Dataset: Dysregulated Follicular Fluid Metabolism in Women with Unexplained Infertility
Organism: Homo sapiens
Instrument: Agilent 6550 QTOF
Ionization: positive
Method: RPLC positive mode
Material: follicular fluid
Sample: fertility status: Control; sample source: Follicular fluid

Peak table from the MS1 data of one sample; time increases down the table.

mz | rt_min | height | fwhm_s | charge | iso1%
166.083 | 18.14 | 3.9e2 | 16 | - | -
233.150 | 18.14 | 3.6e2 | 31 | - | -
180.987 | 18.14 | 3.6e2 | 35 | - | -
146.078 | 18.18 | 1.3e3 | 98 | - | -
153.065 | 18.18 | 7.9e2 | 41 | - | -
235.070 | 18.18 | 6.1e2 | 58 | - | -
183.099 | 18.18 | 5.5e2 | 81 | - | -
211.081 | 18.18 | 4.4e2 | 19 | - | -
297.238 | 18.18 | 3.8e2 | 38 | - | -
114.965 | 18.18 | 3.8e2 | 29 | - | -
259.112 | 18.18 | 3.7e2 | 41 | - | -
143.957 | 18.18 | 3.3e2 | 60 | - | -
192.028 | 18.21 | 1.4e3 | 34 | - | -
158.016 | 18.21 | 5.8e2 | 58 | - | -
119.549 | 18.21 | 4.8e2 | 75 | - | -
213.069 | 18.21 | 4.4e2 | 21 | - | -
132.075 | 18.21 | 4.1e2 | 36 | - | -
126.965 | 18.21 | 3.3e2 | 36 | - | -
127.071 | 18.27 | 8.6e2 | 16 | - | -
143.078 | 18.27 | 7.3e2 | 72 | - | -
191.102 | 18.27 | 5.2e2 | 81 | - | -
301.962 | 18.27 | 4.5e2 | 95 | - | -
185.022 | 18.27 | 3.9e2 | 21 | - | -
140.985 | 18.27 | 3.6e2 | 22 | - | -
160.094 | 18.27 | 3.5e2 | 26 | - | -
120.052 | 18.32 | 1.1e3 | 56 | - | -
142.084 | 18.32 | 4.9e2 | 48 | - | -
140.961 | 18.32 | 3.6e2 | 24 | - | -
111.008 | 18.36 | 8.4e2 | 69 | - | -
241.046 | 18.36 | 8.0e2 | 41 | - | -
259.080 | 18.36 | 7.1e2 | 114 | - | -
206.099 | 18.36 | 5.5e2 | 113 | - | -
177.125 | 18.36 | 5.2e2 | 25 | - | -
100.531 | 18.36 | 4.4e2 | 17 | - | -
366.068 | 18.36 | 4.2e2 | 51 | - | -
183.911 | 18.36 | 3.7e2 | 37 | - | -
334.942 | 18.36 | 2.9e2 | 18 | - | -
131.012 | 18.38 | 7.6e2 | 85 | - | -
165.056 | 18.38 | 6.9e2 | 25 | - | -
111.967 | 18.38 | 5.5e2 | 80 | - | -
